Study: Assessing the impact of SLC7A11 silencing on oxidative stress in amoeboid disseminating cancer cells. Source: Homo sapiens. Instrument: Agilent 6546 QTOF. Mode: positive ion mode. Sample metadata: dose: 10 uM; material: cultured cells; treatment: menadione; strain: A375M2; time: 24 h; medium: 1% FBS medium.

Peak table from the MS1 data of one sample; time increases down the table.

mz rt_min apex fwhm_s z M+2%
944.754 12.49 8.5e3 4 - -
298.316 12.49 8.4e3 4 - -
1154.265 12.49 8.3e3 6 3 -
1038.728 12.49 8.3e3 9 2 -
1318.409 12.49 8.0e3 7 - -
1315.905 12.49 7.8e3 7 - -
1320.653 12.49 6.3e3 5 - -
1149.869 12.49 5.9e3 7 - -
1277.670 12.51 2.0e4 4 2 -
941.398 12.51 1.3e4 7 - -
1309.163 12.51 1.2e4 20 - -
1152.156 12.51 1.1e4 15 - -
862.779 12.51 9.5e3 8 - -
1047.639 12.51 7.9e3 16 - -
1039.540 12.51 6.4e3 7 - -
1478.208 12.53 1.1e4 5 - -
1038.830 12.53 1.1e4 8 - -
1477.768 12.53 9.9e3 12 - -
943.128 12.53 9.6e3 5 - -
1478.067 12.53 8.7e3 7 - -
1163.598 12.53 8.0e3 16 - -
1308.914 12.53 7.7e3 15 2 -
1315.291 12.53 7.5e3 12 2 -
1164.150 12.53 7.4e3 8 - -
1318.396 12.53 7.3e3 6 - -
1309.304 12.53 6.8e3 15 - -
1150.275 12.54 1.1e4 10 - -
941.044 12.54 9.8e3 6 - -
1035.164 12.54 8.1e3 6 - -
1163.825 12.54 8.1e3 18 - -
1163.459 12.54 5.9e3 5 - -
1308.934 12.56 5.7e3 11 3 -
1034.844 12.58 1.3e4 7 2 -
941.217 12.58 9.7e3 5 - -
1047.336 12.58 9.2e3 8 - -
1022.537 12.58 8.9e3 9 - -
1152.595 12.58 8.4e3 12 - -
1320.287 12.58 7.5e3 4 - -
1299.279 12.58 7.4e3 8 - -
1295.917 12.58 7.3e3 8 - -
1149.936 12.59 1.1e4 13 - -
1164.037 12.59 9.0e3 13 - -
657.223 12.59 8.5e3 21 - -
289.117 12.59 7.8e3 4 - -
1278.055 12.59 7.5e3 9 - -
1478.047 12.59 6.7e3 5 - -
1293.295 12.61 1.2e4 11 - -
1309.039 12.61 8.6e3 14 - -
311.098 12.61 7.9e3 4 - -
1047.541 12.61 6.8e3 6 - -
1163.480 12.61 6.1e3 10 - -
1149.825 12.63 1.2e4 6 - -
1163.609 12.63 7.8e3 13 - -
1278.137 12.63 7.5e3 8 - -
1149.846 12.63 7.1e3 10 - -
1309.418 12.63 5.8e3 14 - -
1163.929 12.64 1.1e4 16 - -
497.161 12.64 7.2e3 4 - -
1037.637 12.64 6.3e3 8 - -
1136.130 12.68 6.8e3 15 - -
1478.194 12.68 6.1e3 12 - -
1164.051 12.69 6.4e3 10 - -
325.110 12.69 5.8e3 8 - -
443.183 12.71 3.3e4 6 1 -
1309.065 12.71 6.2e3 8 - -
1035.234 12.71 5.8e3 4 - -
1163.936 12.73 6.7e3 11 - -
1277.792 12.74 5.6e3 12 - -
351.092 12.76 2.1e4 6 - -
1309.180 12.76 7.3e3 15 - -
1293.803 12.76 6.3e3 9 - -
328.157 12.79 1.8e4 6 - -
306.176 12.79 1.2e4 4 - -
497.162 12.81 7.8e3 8 - -
1293.673 12.81 7.0e3 14 - -
1293.384 12.81 5.7e3 8 - -
296.154 12.83 8.7e3 5 - -
1293.530 12.83 6.1e3 27 - -
1222.455 12.88 1.3e4 7 - -
1225.468 12.88 5.7e3 13 - -
1222.190 12.89 1.7e4 6 - -
1069.530 12.89 1.4e4 6 - -
1222.313 12.89 1.4e4 7 - -
1222.030 12.89 1.1e4 7 - -
1222.012 12.89 9.4e3 7 - -
1222.745 12.89 8.9e3 10 - -
1069.669 12.89 8.8e3 7 - -
1069.411 12.89 8.5e3 8 2 -
1425.711 12.89 8.5e3 6 - -
1425.861 12.89 7.7e3 7 - -
1069.782 12.89 7.6e3 5 - -
1425.537 12.89 7.2e3 8 2 -
1070.034 12.89 6.0e3 4 - -
1222.173 12.91 1.5e4 7 - -
1222.469 12.91 1.3e4 6 - -
1222.613 12.91 1.2e4 6 - -
1222.047 12.91 1.0e4 7 - -
1425.894 12.91 6.4e3 5 - -
1227.598 12.91 5.8e3 4 - -
1069.655 12.93 1.1e4 4 - -
1222.335 12.93 9.2e3 7 - -
1221.880 12.93 8.1e3 7 - -
1277.909 12.93 7.2e3 14 - -
1069.546 12.93 6.1e3 7 - -
1221.748 12.93 6.0e3 7 1 -
198.950 12.94 5.7e3 103 - -
581.163 12.96 6.3e3 8 - -
1240.463 12.96 6.1e3 10 - -
1085.032 12.96 5.6e3 6 - -
1239.896 12.98 8.0e3 11 - -
1239.912 12.98 6.3e3 8 - -
1085.166 12.98 6.2e3 8 - -
1240.318 12.99 7.6e3 10 - -
1446.544 12.99 7.0e3 8 - -
1085.291 12.99 6.4e3 8 - -
1446.890 12.99 5.9e3 12 - -
1240.182 13.01 1.0e4 10 - -
1240.053 13.01 8.2e3 6 - -
1240.335 13.01 6.4e3 7 - -
1240.036 13.03 7.5e3 11 - -
483.179 13.03 7.0e3 5 - -
1085.412 13.03 6.9e3 8 - -
523.171 13.04 3.0e4 6 1 -
327.171 13.06 7.3e3 4 - -
356.152 13.06 6.6e3 7 - -
1239.759 13.06 5.7e3 9 - -
147.078 13.08 1.4e4 5 - -
346.253 13.16 1.1e4 5 - -
313.194 13.18 2.0e4 6 - -
389.245 13.18 1.2e4 12 - -
284.030 13.21 1.0e4 5 - -
471.299 13.23 1.0e4 4 - -
301.111 13.24 1.0e4 6 - -
387.147 13.24 8.9e3 4 - -
190.082 13.24 5.8e3 4 - -
398.126 13.26 1.1e4 6 - -
372.147 13.28 1.5e4 9 - -
313.085 13.29 1.2e4 6 - -
118.919 13.31 2.9e4 162 - -
524.239 13.31 1.5e4 6 - -
390.876 13.33 8.5e3 113 - -
246.239 13.33 6.5e3 4 - -
408.114 13.34 1.2e4 6 - -
476.137 13.34 6.0e3 5 - -
338.152 13.36 3.3e4 6 1 -
102.924 13.36 1.3e4 105 - -
228.044 13.38 1.8e4 6 - -
289.117 13.39 2.9e4 6 - -
368.235 13.39 1.1e4 5 - -
272.103 13.39 6.0e3 5 - -
246.054 13.41 3.3e4 6 1 -
290.114 13.41 1.3e4 6 - -
409.132 13.44 7.0e3 5 - -
315.173 13.44 5.8e3 12 - -
633.327 13.46 1.8e4 5 - -
306.176 13.46 1.5e4 6 1 -
344.132 13.46 1.1e4 5 - -
235.140 13.46 6.1e3 4 - -
190.083 13.48 2.0e4 5 - -
350.087 13.48 7.7e3 4 - -
524.240 13.53 1.2e4 6 - -
389.088 13.53 8.7e3 9 - -
471.300 13.54 3.5e4 5 1 -
493.280 13.54 7.1e3 4 - -
363.128 13.54 6.7e3 4 - -
160.040 13.56 1.4e4 6 - -
176.068 13.56 9.9e3 7 - -
387.147 13.56 7.6e3 6 - -
114.035 13.56 6.3e3 5 - -
235.071 13.58 1.7e4 6 - -
273.080 13.58 9.6e3 6 - -
126.053 13.58 9.3e3 9 - -
274.088 13.58 7.5e3 5 - -
446.212 13.59 3.5e4 6 1 -
155.079 13.59 1.6e4 7 - -
443.184 13.59 1.2e4 7 - -
257.053 13.59 9.7e3 6 - -
375.165 13.59 6.8e3 5 - -
320.156 13.61 1.4e4 6 1 -
116.939 13.63 1.1e4 151 - -
364.168 13.63 6.0e3 5 - -
773.265 13.64 2.4e4 5 1 -
376.145 13.64 1.2e4 5 - -
414.100 13.66 7.0e3 6 - -
460.097 13.66 6.2e3 5 - -
333.246 13.69 3.5e4 6 1 -
412.856 13.69 5.6e3 93 - -
461.265 13.71 6.8e3 19 - -
176.969 13.73 1.0e4 175 - -
197.125 13.73 9.7e3 6 - -
254.112 13.73 7.3e3 5 - -
427.274 13.79 1.1e4 6 - -
266.169 13.81 2.3e4 6 - -
472.217 13.81 9.6e3 11 - -
471.214 13.91 3.6e4 11 - -
471.178 13.91 2.8e4 6 1 -
1208.725 13.91 1.2e4 7 - -
1208.455 13.91 8.2e3 6 - -
476.140 13.91 7.8e3 12 - -
1209.010 13.91 7.3e3 10 - -
1208.300 13.91 6.4e3 8 - -
1409.843 13.91 6.2e3 9 2 -
1208.869 13.93 8.3e3 9 - -
1208.595 13.93 8.1e3 9 - -
1209.157 13.93 7.2e3 6 - -
393.082 13.93 6.9e3 9 - -
1410.006 13.93 6.2e3 8 2 -
1409.658 13.93 5.9e3 7 2 -
236.897 13.94 1.6e4 204 - -
1208.583 13.94 1.2e4 8 - -
1208.440 13.94 9.4e3 7 - -
1208.736 13.94 9.4e3 5 - -
1208.885 13.94 9.2e3 9 - -
1409.680 13.94 6.3e3 9 2 -
1211.860 13.94 5.6e3 6 - -
341.153 13.96 7.2e3 23 - -
397.149 13.96 6.8e3 5 - -
420.204 13.98 1.4e4 6 1 -
258.879 13.98 5.8e3 164 - -
311.099 14.01 1.8e4 6 - -
186.219 14.01 9.5e3 7 - -
453.183 14.06 1.6e4 6 1 -
263.122 14.06 1.0e4 7 - -
469.155 14.06 6.9e3 5 - -
487.174 14.16 1.0e4 5 - -
451.189 14.16 6.4e3 5 - -
158.958 14.18 1.6e4 216 - -
447.287 14.18 1.2e4 16 1 -
289.137 14.21 1.0e4 9 - -
298.866 14.21 9.0e3 166 - -
514.295 14.28 1.3e4 5 - -
402.123 14.28 6.2e3 6 - -
453.374 14.29 3.0e4 5 1 -
453.183 14.29 1.6e4 7 1 -
267.116 14.29 7.1e3 6 - -
469.156 14.29 6.4e3 5 - -
214.925 14.29 5.7e3 5 - -
475.356 14.31 8.3e3 5 - -
360.270 14.33 1.6e4 5 - -
589.446 14.33 1.1e4 10 - -
492.251 14.33 6.0e3 4 - -
612.430 14.38 6.9e3 19 - -
300.080 14.38 5.9e3 6 - -
518.315 14.39 2.2e4 59 - -
467.391 14.39 9.9e3 5 1 -
117.929 14.39 5.7e3 113 - -
393.110 14.43 1.3e4 6 - -
366.138 14.43 1.2e4 6 - -
862.122 14.43 6.7e3 7 1 -
449.093 14.44 1.8e4 6 - -
611.428 14.44 1.5e4 15 1 -
862.130 14.44 7.6e3 4 1 -
824.173 14.44 7.4e3 6 - -
1289.418 14.44 7.0e3 4 1 -
522.166 14.44 6.2e3 6 - -
323.591 14.46 2.7e4 6 2 -
643.264 14.46 2.4e4 5 1 -
840.147 14.46 1.9e4 6 1 -
481.166 14.46 1.8e4 6 1 -
645.210 14.46 1.6e4 6 2 -
694.211 14.46 1.3e4 6 1 29
716.205 14.46 1.3e4 7 1 -
315.603 14.46 1.0e4 6 2 -
846.161 14.46 8.3e3 7 1 -
336.115 14.46 7.8e3 6 2 -
778.176 14.46 7.7e3 7 - -
685.284 14.46 6.8e3 6 1 -
337.115 14.46 6.4e3 6 - -
356.118 14.46 6.2e3 5 - -
509.196 14.46 5.9e3 5 - -
453.183 14.48 2.1e4 5 1 -
336.174 14.48 1.4e4 7 - -
324.607 14.48 9.2e3 6 - -
496.334 14.49 2.4e4 60 1 -
469.157 14.49 1.5e4 5 1 -
281.096 14.49 7.2e3 7 - -
197.126 14.51 2.1e4 6 - -
337.194 14.51 7.0e3 8 - -
279.128 14.51 6.2e3 6 - -
369.105 14.54 1.8e4 16 1 -
226.250 14.54 1.1e4 6 - -
299.106 14.54 8.0e3 9 - -
183.110 14.54 6.6e3 5 - -
501.191 14.56 1.1e4 7 1 -
270.072 14.56 6.3e3 6 - -
491.125 14.61 7.3e3 5 - -
213.143 14.61 6.9e3 7 - -
572.407 14.63 8.0e3 7 - -
453.183 14.66 1.5e4 6 1 -
469.157 14.66 1.2e4 6 1 -
212.115 14.66 9.7e3 6 - -
519.317 14.68 8.4e3 44 1 -
147.078 14.69 3.6e4 5 1 -
119.084 14.69 1.5e4 5 - -
497.341 14.69 6.5e3 4 - -
191.104 14.71 1.5e4 6 - -
172.167 14.71 5.8e3 5 - -
477.159 14.73 1.3e4 6 1 -
626.238 14.76 6.7e3 8 - -
345.083 14.78 2.9e4 10 1 -
469.178 14.78 2.8e4 6 1 -
271.271 14.79 1.0e4 7 - -
557.213 14.79 7.1e3 7 - -
279.153 14.81 6.0e3 8 - -
271.162 14.83 8.7e3 6 - -
274.271 14.84 3.5e4 6 1 -
313.354 14.84 1.1e4 11 1 -
296.252 14.84 1.0e4 6 - -
453.206 14.86 3.6e4 6 1 -
338.338 14.88 2.9e4 8 1 -
377.346 14.88 1.9e4 7 1 -
555.200 14.88 1.1e4 5 - -
240.229 14.88 7.2e3 6 - -
301.281 14.88 6.2e3 7 - -
567.272 14.89 1.2e4 6 1 -
236.138 14.89 5.9e3 6 - -
318.296 14.91 2.9e4 5 1 14
435.205 14.91 1.5e4 6 1 -
877.530 14.93 1.0e4 5 1 -
295.066 14.93 8.7e3 6 - -
230.246 14.93 7.9e3 5 - -
1023.359 14.94 3.5e4 4 1 20
501.192 14.94 1.6e4 6 1 -
240.133 14.94 9.8e3 6 - -
270.073 14.94 7.5e3 6 - -
218.151 14.94 7.4e3 7 - -
565.183 14.94 6.7e3 7 - -
1053.566 14.94 6.4e3 7 1 -
1037.574 14.96 1.2e4 7 1 37
913.445 14.96 7.6e3 7 1 -
362.322 14.99 1.2e4 6 1 -
384.304 14.99 1.2e4 10 - -
453.184 14.99 8.4e3 6 - -
395.163 14.99 6.7e3 23 - -
285.287 15.01 6.6e3 8 - -
245.125 15.01 5.6e3 4 - -
391.123 15.03 7.8e3 7 - -
186.219 15.03 6.5e3 6 - -
773.267 15.04 7.2e3 6 1 -
548.334 15.04 6.4e3 12 - -
323.142 15.04 6.2e3 15 - -
249.218 15.06 2.9e4 14 1 -
326.313 15.06 8.0e3 5 - -
331.245 15.08 2.9e4 6 1 -
469.178 15.09 2.7e4 7 1 -
288.286 15.09 2.1e4 5 1 -
505.329 15.09 2.0e4 15 1 -
365.273 15.09 2.0e4 6 1 -
501.192 15.09 1.6e4 10 1 -
343.291 15.09 1.3e4 7 1 -
270.073 15.09 9.4e3 9 2 -
198.938 15.09 7.6e3 189 - -
133.063 15.09 7.2e3 7 - -
240.229 15.11 1.1e4 6 - -
519.143 15.11 9.1e3 5 - -
585.144 15.11 5.8e3 12 - -
509.096 15.14 7.4e3 7 - -
244.261 15.16 7.2e3 8 - -
323.302 15.16 7.2e3 5 - -
539.148 15.18 1.5e4 6 - -
1023.359 15.18 1.5e4 6 1 22
1037.573 15.18 9.7e3 7 1 37
1038.574 15.18 6.7e3 7 1 -
472.189 15.19 8.5e3 14 1 -
483.148 15.19 6.4e3 13 - -
451.224 15.23 5.9e3 6 - -
339.131 15.24 1.4e4 7 1 -
317.149 15.24 1.0e4 6 - -
353.385 15.26 7.5e3 11 1 -
475.319 15.26 7.3e3 157 - -
220.932 15.26 7.0e3 175 - -
250.175 15.29 1.5e4 12 1 -
471.215 15.31 1.3e4 22 - -
554.366 15.31 6.3e3 14 - -
397.179 15.33 2.9e4 13 1 -
466.236 15.33 2.1e4 6 1 -
789.239 15.33 8.1e3 6 1 -
200.235 15.33 5.9e3 7 - -
733.274 15.34 1.2e4 6 1 -
310.268 15.34 7.2e3 6 - -
441.204 15.36 2.2e4 8 1 -
244.261 15.36 1.6e4 5 1 -
485.231 15.36 8.8e3 10 1 -
414.328 15.38 1.8e4 5 1 -
425.167 15.38 1.2e4 8 1 -
332.327 15.38 7.7e3 10 - -
254.245 15.38 7.0e3 6 - -
651.223 15.38 5.9e3 10 - -
227.123 15.39 1.7e4 7 - -
327.128 15.41 2.7e4 6 1 -
245.126 15.41 1.0e4 6 - -
271.162 15.43 9.7e3 7 - -
353.153 15.43 8.2e3 7 - -
293.144 15.44 2.6e4 7 1 9
169.095 15.44 7.2e3 6 - -
126.053 15.44 7.2e3 8 - -
301.072 15.46 1.8e4 6 1 -
320.201 15.46 1.1e4 7 1 -
279.090 15.46 7.2e3 7 - -
926.304 15.48 6.5e3 5 1 -
